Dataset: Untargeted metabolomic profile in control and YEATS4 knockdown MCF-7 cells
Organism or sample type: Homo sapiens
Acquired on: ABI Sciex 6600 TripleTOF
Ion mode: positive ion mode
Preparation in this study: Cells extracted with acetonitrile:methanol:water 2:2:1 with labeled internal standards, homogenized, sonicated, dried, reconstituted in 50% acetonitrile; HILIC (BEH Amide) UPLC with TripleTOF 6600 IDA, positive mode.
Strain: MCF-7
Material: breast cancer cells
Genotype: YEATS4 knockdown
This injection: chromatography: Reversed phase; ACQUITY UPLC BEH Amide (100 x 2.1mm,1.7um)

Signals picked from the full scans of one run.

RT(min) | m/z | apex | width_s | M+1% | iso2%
0.57 | 348.303 | 4.3e3 | 3 | - | -
0.57 | 423.380 | 3.3e3 | 5 | - | -
0.57 | 381.331 | 2.6e3 | 5 | - | -
0.57 | 261.230 | 2.0e3 | 4 | - | -
0.57 | 271.256 | 1.6e3 | 3 | - | -
0.57 | 184.176 | 1.6e3 | 5 | - | -
0.58 | 254.257 | 1.6e4 | 3 | - | -
0.58 | 175.154 | 1.4e4 | 3 | - | -
0.58 | 550.287 | 1.4e4 | 2 | - | -
0.58 | 135.085 | 1.0e4 | 5 | - | -
0.58 | 453.185 | 5.4e3 | 2 | - | -
0.58 | 457.418 | 3.3e3 | 4 | - | -
0.58 | 647.537 | 2.5e3 | 3 | - | -
0.58 | 151.152 | 2.4e3 | 5 | - | -
0.58 | 95.088 | 1.7e3 | 13 | - | -
0.58 | 133.105 | 1.7e3 | 4 | - | -
0.60 | 121.068 | 1.1e4 | 3 | - | -
0.60 | 409.178 | 6.7e3 | 3 | - | -
0.60 | 103.057 | 5.3e3 | 3 | - | -
0.60 | 259.211 | 4.9e3 | 4 | - | -
0.60 | 214.188 | 3.7e3 | 2 | - | -
0.60 | 425.154 | 3.4e3 | 3 | - | -
0.60 | 611.213 | 2.9e3 | 15 | - | -
0.60 | 129.058 | 2.1e3 | 3 | - | -
0.61 | 860.581 | 1.1e4 | 2 | 52 | -
0.61 | 924.576 | 9.8e3 | 4 | 57 | -
0.61 | 298.144 | 9.5e3 | 2 | - | -
0.61 | 905.513 | 7.7e3 | 3 | 60 | -
0.61 | 940.573 | 7.1e3 | 3 | 47 | 30
0.61 | 540.471 | 6.6e3 | 3 | - | -
0.61 | 560.343 | 4.4e3 | 3 | - | -
0.61 | 922.563 | 4.2e3 | 3 | - | -
0.61 | 695.531 | 4.1e3 | 3 | - | -
0.61 | 938.558 | 3.5e3 | 4 | - | -
0.61 | 914.630 | 2.7e3 | 3 | - | -
0.61 | 384.108 | 2.2e3 | 5 | - | -
0.61 | 1002.613 | 2.1e3 | 3 | 67 | 53
0.61 | 183.142 | 1.6e3 | 5 | - | -
0.62 | 526.451 | 1.3e4 | 3 | - | -
0.62 | 862.595 | 9.0e3 | 3 | - | -
